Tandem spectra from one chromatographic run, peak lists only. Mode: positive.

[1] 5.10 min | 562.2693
130.9734	12
136.0455	4
148.9881	12
164.1053	6
195.0721	5
201.1031	4
283.2510	100
284.2560	11
489.2259	5

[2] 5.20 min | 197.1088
70.0298	41
72.0458	18
98.0281	25
100.0452	18
124.0850	24
132.9354	5
137.0442	10
141.1162	5
149.0845	9
153.0426	15
154.0495	100
169.1108	21
195.0922	6
197.1089	23

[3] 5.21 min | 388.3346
114.0624	13
132.0756	74
150.0886	7
283.2497	100
284.2549	18
388.3338	15

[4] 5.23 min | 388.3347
114.0634	6
132.0753	51
133.0794	5
150.0888	5
283.2500	100
284.2534	20
388.3348	13

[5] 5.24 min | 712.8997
86.0631	28
129.0761	20
201.1037	37
229.1030	33
231.0627	100
232.0662	14
258.0957	20
284.1490	21
286.1246	15
302.1052	45
399.1238	24
417.1373	48
418.1392	14
530.2245	17

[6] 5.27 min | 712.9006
86.0630	44
199.1646	13
201.1040	49
227.1547	14
231.0623	100
258.0937	16
274.1065	15
284.1461	17
286.1269	24
300.1443	15
302.1042	48
399.1206	23
417.1371	49
530.2237	26

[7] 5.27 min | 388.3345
88.0430	6
114.0618	13
132.0758	54
133.0799	6
148.9879	5
150.0891	7
223.0459	6
225.0245	7
283.2501	100
284.2526	30
388.3358	11

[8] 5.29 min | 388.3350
114.0634	15
130.9744	10
132.0755	100
133.0801	11
150.0871	8
167.0334	8
207.0115	10
223.0448	15
225.0254	53
281.0375	7
283.2498	100
284.2546	27
299.0490	27
388.3352	19

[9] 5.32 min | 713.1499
86.0646	31
129.0753	27
187.1236	17
201.1044	35
229.1012	25
231.0621	100
258.0956	17
284.1468	23
286.1316	20
300.1465	21
302.1048	43
399.1276	16
417.1395	44
530.2285	18

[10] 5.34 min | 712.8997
86.0624	29
129.0753	20
199.1616	17
201.1039	32
203.0636	19
229.1006	29
231.0628	100
258.0928	14
284.1484	19
300.1487	15
302.1055	59
399.1256	30
417.1339	46
530.2244	25

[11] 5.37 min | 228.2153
88.0423	11
102.0625	14
116.0794	5
125.0454	4
148.0620	4
148.9881	3
228.2149	100

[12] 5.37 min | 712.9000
86.0637	39
129.0760	13
201.1049	51
229.0993	25
231.0637	100
258.0905	24
284.1451	19
300.1443	15
302.1044	62
399.1282	20
417.1373	65
418.1367	15
502.2318	21
530.2241	23

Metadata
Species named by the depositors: Skin microbe isolates
Acquired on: impact HD
Run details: setting: human skin isolate; extract: SPE HLB, 100% MeOH elution; medium: TSB; material: culture extract of skin isolate
Title: Human Skin Microbiome Isolates
Tags: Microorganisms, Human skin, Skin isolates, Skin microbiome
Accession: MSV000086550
